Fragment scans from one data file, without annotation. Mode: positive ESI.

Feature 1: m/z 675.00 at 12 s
Mz 332.0948 Int 100
Mz 440.0086 Int 12
Mz 657.0765 Int 12
Mz 658.0694 Int 11
Mz 528.0414 Int 10
Mz 561.0244 Int 6
Mz 510.0201 Int 4
Mz 234.9972 Int 4
Mz 431.0908 Int 4
Mz 546.0688 Int 3
Mz 314.0764 Int 3

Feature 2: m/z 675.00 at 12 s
Mz 332.0956 Int 100
Mz 440.0103 Int 13
Mz 657.0790 Int 12
Mz 658.0713 Int 11
Mz 528.0426 Int 10
Mz 561.0233 Int 6
Mz 510.0223 Int 4
Mz 234.9983 Int 4
Mz 431.0934 Int 4
Mz 546.0691 Int 3
Mz 314.0765 Int 3

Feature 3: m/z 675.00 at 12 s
Mz 332.0958 Int 100
Mz 657.0884 Int 12
Mz 440.0114 Int 12
Mz 658.0777 Int 11
Mz 528.0486 Int 10
Mz 561.0250 Int 6
Mz 510.0226 Int 4
Mz 234.9921 Int 4
Mz 431.0939 Int 4
Mz 546.0718 Int 3
Mz 314.0793 Int 3

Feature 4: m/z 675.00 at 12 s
Mz 332.0915 Int 100
Mz 440.0105 Int 12
Mz 657.0817 Int 12
Mz 658.0723 Int 11
Mz 528.0463 Int 10
Mz 561.0266 Int 6
Mz 510.0219 Int 4
Mz 234.9883 Int 4
Mz 431.0907 Int 4
Mz 546.0690 Int 4
Mz 314.0806 Int 3

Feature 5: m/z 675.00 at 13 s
Mz 332.0927 Int 100
Mz 440.0139 Int 13
Mz 657.0842 Int 12
Mz 658.0755 Int 11
Mz 528.0522 Int 11
Mz 561.0294 Int 6
Mz 510.0320 Int 4
Mz 234.9915 Int 4
Mz 431.0930 Int 4
Mz 546.0814 Int 4
Mz 314.0811 Int 3

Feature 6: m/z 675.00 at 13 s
Mz 332.0913 Int 100
Mz 440.0139 Int 13
Mz 657.0823 Int 12
Mz 658.0736 Int 11
Mz 528.0520 Int 11
Mz 561.0289 Int 6
Mz 510.0309 Int 4
Mz 234.9913 Int 4
Mz 431.0912 Int 4
Mz 546.0804 Int 4
Mz 314.0806 Int 3

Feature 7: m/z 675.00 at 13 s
Mz 332.1238 Int 100
Mz 657.0920 Int 11
Mz 658.1179 Int 10
Mz 440.0146 Int 10
Mz 528.0504 Int 9
Mz 561.0328 Int 5
Mz 510.0286 Int 4
Mz 234.9924 Int 4
Mz 431.0942 Int 3
Mz 546.0856 Int 3

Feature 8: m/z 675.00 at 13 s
Mz 332.1225 Int 100
Mz 657.0972 Int 11
Mz 440.0158 Int 11
Mz 658.1229 Int 10
Mz 528.0533 Int 9
Mz 561.0338 Int 5
Mz 510.0342 Int 4
Mz 234.9933 Int 4
Mz 431.0985 Int 3
Mz 546.0921 Int 3

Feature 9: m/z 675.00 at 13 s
Mz 332.1415 Int 100
Mz 657.0919 Int 10
Mz 658.1205 Int 9
Mz 440.0150 Int 9
Mz 528.0535 Int 9
Mz 561.0327 Int 4
Mz 510.0346 Int 3
Mz 234.9911 Int 3
Mz 431.0923 Int 3

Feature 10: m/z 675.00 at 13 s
Mz 332.1375 Int 100
Mz 657.0919 Int 11
Mz 658.1227 Int 10
Mz 440.0167 Int 9
Mz 528.0518 Int 9
Mz 561.0332 Int 4
Mz 510.0370 Int 4
Mz 234.9895 Int 3
Mz 431.0941 Int 3

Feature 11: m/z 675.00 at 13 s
Mz 332.1311 Int 100
Mz 657.0854 Int 11
Mz 440.0112 Int 10
Mz 658.1169 Int 10
Mz 528.0480 Int 9
Mz 560.9984 Int 5
Mz 510.0313 Int 4
Mz 234.9894 Int 3
Mz 431.0932 Int 3

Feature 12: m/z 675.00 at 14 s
Mz 332.1269 Int 100
Mz 657.0843 Int 11
Mz 440.0092 Int 10
Mz 658.1189 Int 10
Mz 528.0480 Int 9
Mz 560.9977 Int 5
Mz 510.0253 Int 4
Mz 234.9890 Int 4
Mz 431.0955 Int 3
Mz 546.0861 Int 3

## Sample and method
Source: Xenorhabdus nematophila
Instrument: LTQ Velos
Sample: method: LTQ Velos LC-MS/MS
Study: desferrioxamine Xenorhabdus
